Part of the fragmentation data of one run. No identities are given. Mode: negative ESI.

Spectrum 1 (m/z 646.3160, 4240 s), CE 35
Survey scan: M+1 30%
210.1328;5 254.0579;25 255.1109;14 272.1451;100 273.1547;43
306.0704;5 373.3016;15 374.4238;22 587.1592;10 601.0892;2
605.1219;3 628.5963;3 629.2355;4

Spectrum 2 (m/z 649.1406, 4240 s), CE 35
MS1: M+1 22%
254.0019;13 254.9830;4 255.8141;8 272.0634;69 273.1152;32
274.1017;20 306.3161;4 374.6782;9 375.4223;14 397.3311;12
415.2505;8 587.7249;8 595.3168;4 605.2766;100 606.3564;4
612.8578;3 619.4122;4 631.4298;3

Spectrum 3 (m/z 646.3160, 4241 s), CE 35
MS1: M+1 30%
210.0533;4 254.1209;26 255.0756;15 272.0937;100 273.1967;40
274.2173;28 306.0771;4 307.0822;6 366.1606;4 372.8231;3
375.3528;11 457.2906;3 569.1931;3 587.8863;4 606.0992;5
627.9401;5 630.0616;9 631.2679;4

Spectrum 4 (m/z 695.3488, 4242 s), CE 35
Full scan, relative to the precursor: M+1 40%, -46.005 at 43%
269.0644;6 316.0904;3 453.3353;3 466.9769;2 481.3240;4
545.4103;3 548.0340;5 563.4047;3 579.9974;2 595.0689;2
630.9709;100 635.1358;4 649.2119;38 651.1680;15 658.8264;3
659.4710;3

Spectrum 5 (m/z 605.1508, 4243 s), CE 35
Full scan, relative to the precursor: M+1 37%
269.0896;100 311.1539;3 443.1213;4 455.1623;3 473.1520;28
545.1754;34 563.1883;69

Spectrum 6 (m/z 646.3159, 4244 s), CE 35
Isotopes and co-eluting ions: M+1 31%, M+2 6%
254.1267;23 255.2008;7 272.1290;100 273.1720;35 274.0809;30
306.0717;3 308.3388;4 373.2026;4 374.2547;14 375.2884;13
519.1939;3 531.4945;2 588.0162;12 606.0502;4 629.9500;6

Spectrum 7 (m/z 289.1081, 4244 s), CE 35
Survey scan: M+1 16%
154.9914;2 189.1495;6 190.2252;6 199.2283;6 200.1269;14
201.1733;53 202.1814;64 213.2058;3 217.1710;66 218.1359;73
227.1344;21 228.1157;33 230.0504;3 231.0613;2 245.1714;74
246.2121;100 271.1659;58 272.1738;26

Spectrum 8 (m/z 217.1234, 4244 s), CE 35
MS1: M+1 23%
159.1539;5 161.0743;3 173.1310;5 175.1276;12 181.1130;3
187.1581;7 189.0672;100 197.1770;5 199.0770;39 202.0942;13

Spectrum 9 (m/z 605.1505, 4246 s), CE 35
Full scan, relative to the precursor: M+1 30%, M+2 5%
269.0123;100 311.0013;5 443.2314;8 455.1433;2 473.2595;29
545.2451;28 563.1973;67

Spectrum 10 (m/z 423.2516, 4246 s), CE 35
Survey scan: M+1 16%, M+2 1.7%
255.3181;100

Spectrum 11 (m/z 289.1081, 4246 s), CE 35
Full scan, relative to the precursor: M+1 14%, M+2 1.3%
189.1757;6 199.1272;8 201.1651;50 202.1448;28 212.1759;2
217.1637;69 218.2392;30 227.1349;22 228.1747;12 245.1488;100
246.2059;44 271.1527;31 272.2850;7

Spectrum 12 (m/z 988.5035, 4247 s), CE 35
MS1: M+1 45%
306.2073;100 327.9664;2 485.0633;4 607.6104;10 712.3599;2
857.7122;4 881.0121;13 926.4165;13 944.1646;7 970.4148;12

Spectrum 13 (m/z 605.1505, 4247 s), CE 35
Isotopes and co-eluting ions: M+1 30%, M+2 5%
269.0283;73 270.1719;77 311.1053;6 312.1768;2 444.3344;3
460.1555;2 473.0853;13 474.2034;36 545.5694;7 546.3088;56
562.6012;3 564.1965;100 587.7071;5

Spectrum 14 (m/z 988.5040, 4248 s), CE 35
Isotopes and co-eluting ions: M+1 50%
306.1471;100 345.2257;3 734.2001;3 880.9862;7 884.3851;2
898.2919;2 926.6139;14 968.0803;7 970.5851;7

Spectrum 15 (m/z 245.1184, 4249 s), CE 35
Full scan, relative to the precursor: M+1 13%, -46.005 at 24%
187.1012;3 189.1358;31 199.1911;27 201.0492;90 209.1254;6
212.2164;3 215.1338;7 217.0856;39 227.1823;100 230.1714;13

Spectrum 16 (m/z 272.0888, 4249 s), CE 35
128.0819;19 143.0724;23 178.9554;22 182.0536;5 210.1257;15
225.2610;18 227.0159;11 228.1683;3 254.1212;100 255.1878;6

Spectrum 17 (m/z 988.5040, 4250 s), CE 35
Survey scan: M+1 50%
288.0219;7 306.1377;100 307.1902;17 525.3754;63 700.7739;23
749.6110;10 834.9630;18 863.6328;7 868.5391;9 880.4838;8
881.0923;89 882.1730;9 903.1224;7 925.5560;10 927.5592;27
945.3724;5 951.3625;10 971.5537;50

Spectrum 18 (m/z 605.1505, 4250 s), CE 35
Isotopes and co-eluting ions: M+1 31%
269.0948;93 270.1752;100 311.1113;2 312.1036;7 444.1603;6
456.0306;6 473.2955;8 474.1812;50 525.7337;5 545.5048;5
546.3100;45 562.3669;4 563.7620;35 564.3638;89 586.0328;3
588.5676;5

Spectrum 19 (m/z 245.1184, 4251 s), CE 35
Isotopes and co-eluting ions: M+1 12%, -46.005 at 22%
173.1109;2 183.1174;2 187.0266;3 189.0706;29 199.1953;24
201.1962;100 209.1346;6 212.1772;3 215.1451;6 217.1952;35
227.0413;89 230.1084;17

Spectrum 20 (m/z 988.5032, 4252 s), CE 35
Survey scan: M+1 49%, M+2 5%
288.2647;10 306.1610;90 307.0612;25 425.3189;13 801.6581;13
815.2349;9 859.3898;16 880.9656;100 902.6095;30 927.3387;24
929.2723;7 932.1769;24 944.8712;24 952.5211;9 971.1726;76

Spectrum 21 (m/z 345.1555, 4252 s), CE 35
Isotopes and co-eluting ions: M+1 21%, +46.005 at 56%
112.9951;5 151.0812;4 158.9811;10 161.0001;61 183.1373;91
210.9820;18 255.1553;5 271.3199;5 273.0012;9 280.9982;56
283.1896;16 298.9626;8 301.1010;100 309.2881;18 326.1174;4
327.2735;63 328.3237;4 330.3820;4

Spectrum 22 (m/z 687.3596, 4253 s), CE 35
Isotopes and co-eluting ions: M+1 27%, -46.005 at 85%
279.1975;26 301.0807;22 328.9747;31 494.7455;54 496.4268;22
523.0217;37 550.3737;29 567.2221;24 603.0148;84 610.1767;31
611.4549;31 623.2155;24 627.2411;25 641.1580;100 643.1914;43
651.3370;33 655.1232;27 669.5300;96

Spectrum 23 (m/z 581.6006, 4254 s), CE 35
252.9803;14 281.0717;14 285.1992;10 331.0589;10 363.3397;7
434.2095;12 436.2830;10 448.0534;8 497.5867;6 509.3174;29
522.6417;8 537.3278;100 538.2407;30 545.3001;8 553.3148;8
562.7317;9 563.4163;41 564.1974;18

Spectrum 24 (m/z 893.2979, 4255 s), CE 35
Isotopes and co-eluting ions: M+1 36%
380.3036;10 501.4046;8 650.3486;11 651.4265;6 668.9836;9
697.2153;84 717.2100;28 729.7056;24 747.2135;10 750.8831;16
755.3942;6 780.4817;8 801.5157;17 806.7109;9 845.0646;39
846.8088;6 848.7956;7 874.9825;100

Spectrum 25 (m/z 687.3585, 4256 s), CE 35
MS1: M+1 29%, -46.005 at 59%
367.1403;34 517.4109;15 523.4183;21 524.3571;17 526.4206;12
563.1446;13 605.3289;14 611.2186;21 623.1595;49 624.8303;27
625.4659;26 639.1155;34 641.4892;49 642.6341;15 643.2672;78
669.2413;100 669.9711;22 681.4673;11

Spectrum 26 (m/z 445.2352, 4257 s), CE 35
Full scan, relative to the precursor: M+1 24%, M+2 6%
277.2343;100 381.0554;4

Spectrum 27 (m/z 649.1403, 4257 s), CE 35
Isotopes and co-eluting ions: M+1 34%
210.0761;4 272.8628;4 275.1321;5 319.0445;8 361.1342;4
374.1765;8 407.1196;3 491.6589;5 516.2234;3 519.4949;5
546.5079;8 566.5910;4 577.1371;7 582.0399;5 590.0146;5
604.2827;14 606.2191;100 631.7198;4

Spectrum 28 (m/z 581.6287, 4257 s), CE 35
219.1614;7 253.1973;11 281.0708;20 330.8705;9 376.0812;12
381.1978;18 389.3163;21 428.3101;13 431.4139;8 434.7603;10
445.3990;7 509.2841;55 517.2377;9 520.0603;8 521.5374;8
537.3501;100 538.3599;39 563.4411;40

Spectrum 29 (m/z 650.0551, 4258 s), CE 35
234.8568;8 355.3771;8 376.2347;9 547.2878;11 559.2111;8
567.7111;9 581.7321;8 589.4149;11 590.2571;16 591.5662;10
595.3210;12 603.5230;10 604.3592;64 605.4272;16 606.3502;100
613.5892;8 632.5490;10 635.3661;11

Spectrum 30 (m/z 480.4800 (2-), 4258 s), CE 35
168.8664;55 235.1273;29 253.1279;17 281.0956;93 331.0833;75
369.1811;13 384.1968;23 392.1366;27 400.2535;21 403.8487;17
406.2561;17 422.0247;14 423.1334;16 436.4209;39 437.1787;21
451.9458;23 462.0124;75 463.4335;100

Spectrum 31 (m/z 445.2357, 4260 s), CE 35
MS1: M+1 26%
185.0848;2 277.2162;100 380.9854;4 401.4198;3 427.2080;2

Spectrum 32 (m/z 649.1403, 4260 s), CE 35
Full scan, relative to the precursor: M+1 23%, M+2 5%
230.0337;5 404.1050;12 432.2227;8 439.9256;6 504.1074;4
525.4879;6 527.5558;5 534.0680;5 560.6106;6 564.1614;4
566.0479;5 577.1771;8 587.7999;5 604.2652;10 605.5500;35
606.3559;100 607.1580;4 614.0556;6

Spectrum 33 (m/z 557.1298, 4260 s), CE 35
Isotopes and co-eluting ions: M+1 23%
349.1290;5 493.4875;3 497.0549;2 511.2311;4 513.2007;100
538.4672;3 539.2500;3

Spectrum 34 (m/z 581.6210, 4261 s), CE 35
296.9544;10 377.0589;15 381.0663;23 412.4302;9 430.9618;19
448.1398;12 463.3032;9 483.3665;8 485.3770;9 493.1025;20
509.3562;29 519.0924;26 535.1266;8 537.2679;100 538.0070;11
545.1550;25 546.0085;9 563.2592;30

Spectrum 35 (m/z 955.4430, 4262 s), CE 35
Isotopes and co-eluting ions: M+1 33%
776.5815;7 793.1535;3 806.5544;3 808.0685;8 808.6824;11
831.1741;2 834.5298;3 836.4639;38 866.3950;7 867.7150;3
868.3512;100 877.5584;4 894.7680;25 895.4346;39 937.3511;4

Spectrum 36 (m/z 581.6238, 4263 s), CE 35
253.1976;16 257.1658;11 281.0019;22 314.1063;9 331.1848;9
445.2838;7 448.2368;33 485.3557;10 493.2982;9 494.4632;12
497.1575;12 505.2442;8 509.1652;24 537.2595;100 538.2180;22
545.3127;12 563.2552;57 564.2449;10

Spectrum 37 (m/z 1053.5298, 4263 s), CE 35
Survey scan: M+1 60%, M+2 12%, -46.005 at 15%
343.1144;3 489.1778;4 507.5412;10 520.3803;9 718.9219;4
761.7372;4 780.3132;6 791.4000;5 891.7717;5 924.5090;35
928.8683;3 952.8943;11 964.9923;11 989.6050;6 1025.4434;7
1034.9860;31 1035.6230;100 1039.2769;13

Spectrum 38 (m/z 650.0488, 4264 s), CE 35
272.3200;9 287.3559;10 299.3231;8 313.1021;7 355.2565;10
359.2798;8 463.2256;7 509.3658;6 517.1202;9 519.3317;8
561.5059;14 603.7015;26 604.5220;17 605.3168;13 606.3001;100
607.4838;8 621.5211;6 631.0746;33

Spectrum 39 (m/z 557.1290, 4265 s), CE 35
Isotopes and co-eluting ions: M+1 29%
470.9336;3 496.9264;4 511.2510;2 513.3023;100 538.2116;6
539.1933;4

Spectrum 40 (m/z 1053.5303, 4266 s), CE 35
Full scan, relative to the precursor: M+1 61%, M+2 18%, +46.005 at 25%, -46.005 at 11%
414.3627;5 430.7240;4 507.3182;23 545.1960;25 762.1956;13
775.3553;4 781.3983;6 783.2663;4 845.4100;6 867.5513;4
891.0687;3 893.2231;3 904.9476;4 924.4561;55 967.9268;6
989.2588;7 1009.5096;5 1035.4420;100

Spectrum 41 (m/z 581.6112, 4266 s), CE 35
281.0807;34 293.2665;8 331.2076;24 414.4310;12 431.0366;6
438.2396;8 448.0101;10 485.3986;5 491.9880;8 493.1396;27
506.2503;5 509.3301;14 519.3185;7 527.9904;5 537.3552;100
538.3414;10 544.9771;6 563.1329;15

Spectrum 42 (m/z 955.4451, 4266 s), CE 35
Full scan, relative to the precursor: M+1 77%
729.2217;3 776.5630;7 806.4173;3 808.3825;27 834.2789;5
836.4464;54 850.4578;4 866.4482;6 868.3436;100 869.2640;2
877.6446;6 894.4166;10 895.4150;51 935.4212;2 936.8349;3

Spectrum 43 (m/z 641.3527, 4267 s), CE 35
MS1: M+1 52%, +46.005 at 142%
211.1727;3 528.3608;2 565.3953;4 595.4802;3 597.0159;7
605.3574;4 609.5303;3 623.3492;100

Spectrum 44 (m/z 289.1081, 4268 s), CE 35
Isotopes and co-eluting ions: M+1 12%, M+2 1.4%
189.1751;6 199.1460;8 201.1574;73 217.1282;81 227.1669;25
245.1497;100 271.2028;13

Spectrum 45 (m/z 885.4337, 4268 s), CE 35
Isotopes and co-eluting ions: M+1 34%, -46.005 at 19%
299.3128;32 388.2621;25 545.4257;25 584.9376;34 613.6447;27
694.9555;38 707.4520;17 709.6587;19 774.7057;30 797.6851;68
822.8138;21 823.4596;30 830.6927;25 839.3179;100 853.4715;42
864.6395;36 867.0049;74 868.5519;27

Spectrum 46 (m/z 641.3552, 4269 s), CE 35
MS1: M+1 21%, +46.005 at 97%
509.0582;3 556.8233;2 594.9435;4 597.3617;7 609.2004;6
618.8558;4 620.3428;3 623.3559;100

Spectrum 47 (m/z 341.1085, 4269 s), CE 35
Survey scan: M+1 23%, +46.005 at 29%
113.0328;13 118.9539;9 142.9767;12 160.9998;7 179.0440;100
183.1716;6 197.1672;6 268.1531;6 279.2673;17 281.1643;7
294.7753;6 297.1047;33 305.3434;6 309.0299;6 322.2573;9
323.2376;97 325.2208;28 333.3465;6

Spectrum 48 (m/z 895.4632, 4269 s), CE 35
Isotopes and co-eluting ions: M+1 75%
296.3469;19 380.3575;7 514.3878;10 532.4867;26 558.2212;7
645.3338;7 646.4424;7 733.3978;4 764.3574;16 775.3757;7
808.3706;100 826.5162;5 830.9296;54 834.5729;5 846.9858;5
850.3998;6 851.2053;20 877.0991;12

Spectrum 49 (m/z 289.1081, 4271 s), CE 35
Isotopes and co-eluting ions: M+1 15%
189.2354;6 201.1306;69 217.1593;77 227.1966;23 230.1017;2
245.0764;100 271.1777;16

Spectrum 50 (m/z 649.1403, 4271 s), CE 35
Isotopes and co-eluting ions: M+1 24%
243.9831;3 403.2762;4 605.1656;100 630.5927;5 631.2911;3

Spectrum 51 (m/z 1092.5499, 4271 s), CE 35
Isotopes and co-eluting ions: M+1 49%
325.2042;10 397.2872;5 543.5952;5 705.2505;14 791.2778;4
836.4274;7 874.5504;5 878.6416;3 944.3387;5 961.4413;14
969.4843;4 987.4177;100 1005.5378;97 1013.4978;4 1031.3969;6
1040.5804;3 1048.6064;23 1074.4338;87

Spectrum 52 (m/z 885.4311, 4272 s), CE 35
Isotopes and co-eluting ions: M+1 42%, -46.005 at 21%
381.2554;100 402.2619;26 591.7505;48 694.1829;70 705.4568;52
734.7848;51 736.7148;40 751.2440;40 753.3914;41 767.2862;40
787.3464;35 789.0395;23 800.9421;48 813.1693;31 826.0678;47
839.2953;81 842.9392;26 867.1804;93

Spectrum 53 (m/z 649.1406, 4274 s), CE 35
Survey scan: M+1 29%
272.1831;3 403.4110;5 583.4327;2 588.0409;5 604.6955;9
605.3242;100 607.0818;4 613.1990;3

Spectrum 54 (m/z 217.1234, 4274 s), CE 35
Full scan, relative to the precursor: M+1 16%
159.1739;4 161.0721;2 173.0982;5 175.0877;9 187.0654;9
189.0999;100 197.0970;5 199.0943;33 202.0514;16

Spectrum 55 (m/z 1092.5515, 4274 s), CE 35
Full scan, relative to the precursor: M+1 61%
325.2794;12 397.2396;5 407.4315;5 666.1885;2 688.3075;3
705.4034;19 723.3173;5 731.2383;8 749.3144;11 836.3284;5
961.3710;18 969.6035;4 973.4272;3 987.3871;71 1005.4930;91
1031.4707;8 1048.4343;33 1074.4070;100

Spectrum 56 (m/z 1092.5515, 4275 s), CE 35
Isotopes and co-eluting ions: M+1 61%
325.1623;8 398.0684;5 469.8662;4 855.5558;4 945.6187;5
954.5671;7 961.8340;3 962.5428;38 974.7798;5 987.2490;16
987.9775;8 988.6138;51 1005.5417;15 1006.5911;100 1032.4915;14
1049.4022;44 1074.7302;19 1075.4775;97

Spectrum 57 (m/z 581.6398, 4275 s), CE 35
493.3596;33 494.4064;7 537.2838;100 538.2940;11 563.2792;3

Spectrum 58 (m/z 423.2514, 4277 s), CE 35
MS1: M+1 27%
167.0582;2 255.2599;100

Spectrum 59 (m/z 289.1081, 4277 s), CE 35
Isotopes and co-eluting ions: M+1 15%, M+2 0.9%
154.9451;2 189.1582;3 190.1380;4 200.1102;12 201.1492;70
202.2386;57 217.1104;75 218.1689;66 227.0776;21 228.2021;28
230.1008;4 231.0440;3 245.0919;100 246.1433;94 271.2120;67
272.2003;22

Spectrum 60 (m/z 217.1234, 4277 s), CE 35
159.1024;3 161.1512;3 173.0467;5 187.0970;9 189.0695;100
197.1546;4 199.0642;37 202.1458;15

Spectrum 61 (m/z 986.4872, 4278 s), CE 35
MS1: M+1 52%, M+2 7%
306.1185;100 335.2691;19 393.2241;4 563.1969;9 575.3887;4
602.0237;6 612.9368;15 643.7773;4 654.2198;4 726.4066;4
840.9686;7 866.7434;5 902.1254;8 923.3524;7 924.5627;30
926.2521;7 967.6698;18 968.2916;41

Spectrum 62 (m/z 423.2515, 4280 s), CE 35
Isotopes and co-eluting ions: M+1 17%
255.2454;100

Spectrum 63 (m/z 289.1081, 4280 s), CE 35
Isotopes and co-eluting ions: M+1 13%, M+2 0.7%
189.1174;4 190.1962;4 199.1891;8 200.1697;14 201.1820;59
202.2205;73 217.1123;66 218.1293;79 227.1145;18 228.1307;20
230.0558;4 245.1292;71 246.1495;100 271.2424;76 272.1665;25

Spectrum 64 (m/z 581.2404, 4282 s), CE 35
358.2709;3 493.3511;40 537.2188;100 563.2568;2

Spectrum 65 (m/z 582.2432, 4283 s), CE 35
493.3303;22 494.3358;38 537.2885;51 538.2593;100 538.8832;2
564.3541;4

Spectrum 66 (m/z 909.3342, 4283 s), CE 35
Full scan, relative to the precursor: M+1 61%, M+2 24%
713.2951;100 767.1971;3 825.0930;2 861.3649;5 891.0765;3

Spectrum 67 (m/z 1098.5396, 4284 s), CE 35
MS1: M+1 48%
534.2603;31 602.4642;21 632.8932;26 823.6040;62 922.2526;42
963.5043;22 966.5564;61 968.8744;100 1002.6282;26 1006.1915;21
1026.2708;31 1040.3824;16 1053.7341;48 1057.9377;15 1062.5560;28
1065.6672;21 1080.4045;53 1081.0391;38

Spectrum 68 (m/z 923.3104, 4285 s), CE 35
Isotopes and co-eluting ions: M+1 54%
353.9496;3 443.2579;3 517.5200;3 519.0527;2 549.3612;3
567.1330;10 573.3347;4 667.2985;5 699.2004;3 726.3265;7
727.1902;22 729.3157;15 741.2289;5 747.2340;30 781.2016;14
875.2281;33 887.3121;7 905.2853;100

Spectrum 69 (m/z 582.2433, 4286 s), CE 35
358.3182;4 416.2043;2 493.3361;38 494.2844;38 537.2580;100
538.2670;96 564.2971;2

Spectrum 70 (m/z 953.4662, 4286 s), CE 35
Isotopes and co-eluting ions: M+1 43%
308.0467;4 326.2144;6 353.1895;3 562.2729;12 597.2661;4
631.2448;5 649.2769;6 777.3747;8 804.4271;7 822.5321;68
834.5187;4 848.2230;5 866.3619;86 891.3233;5 892.5708;11
908.9360;6 909.5417;100 935.2945;23

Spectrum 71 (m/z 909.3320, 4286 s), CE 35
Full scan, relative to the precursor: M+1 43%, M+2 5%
713.2355;100 767.3948;6 891.2823;5

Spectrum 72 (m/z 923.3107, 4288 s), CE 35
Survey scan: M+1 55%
296.1367;2 501.0858;3 519.2642;7 549.1172;6 550.3304;3
567.2104;13 680.9572;3 681.5692;2 699.3812;6 711.3541;3
726.0942;2 727.1665;30 729.1854;13 747.3316;42 781.1898;20
875.3143;43 887.1301;6 905.1240;100

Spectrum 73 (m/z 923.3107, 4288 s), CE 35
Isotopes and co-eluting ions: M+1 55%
519.2676;4 568.4377;5 682.1104;7 688.3847;5 726.3044;6
727.3817;25 728.2087;27 729.3441;13 730.2115;15 747.3544;15
748.3668;30 782.3188;24 832.4285;9 875.6851;12 876.3658;54
888.3526;8 905.1754;6 906.2429;100

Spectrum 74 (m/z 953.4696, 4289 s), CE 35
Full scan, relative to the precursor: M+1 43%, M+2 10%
308.2101;5 326.1806;4 449.1393;4 544.0184;4 562.2277;18
597.0107;5 649.1310;10 694.0403;4 795.2321;7 804.6155;4
822.4509;83 848.2917;9 865.2256;4 866.4041;90 891.6789;8
909.4082;100 910.1442;4 935.2144;16

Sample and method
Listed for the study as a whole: Petroselinum crispum, blank sample
Mass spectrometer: LTQ-FT (Thermo Fisher Scientific)
Sample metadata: cultivar: Paramount; organism: Petroselinum crispum; tissue: shoot; treatment: greenhouse grown
Dataset: LC-MS analysis of parsley
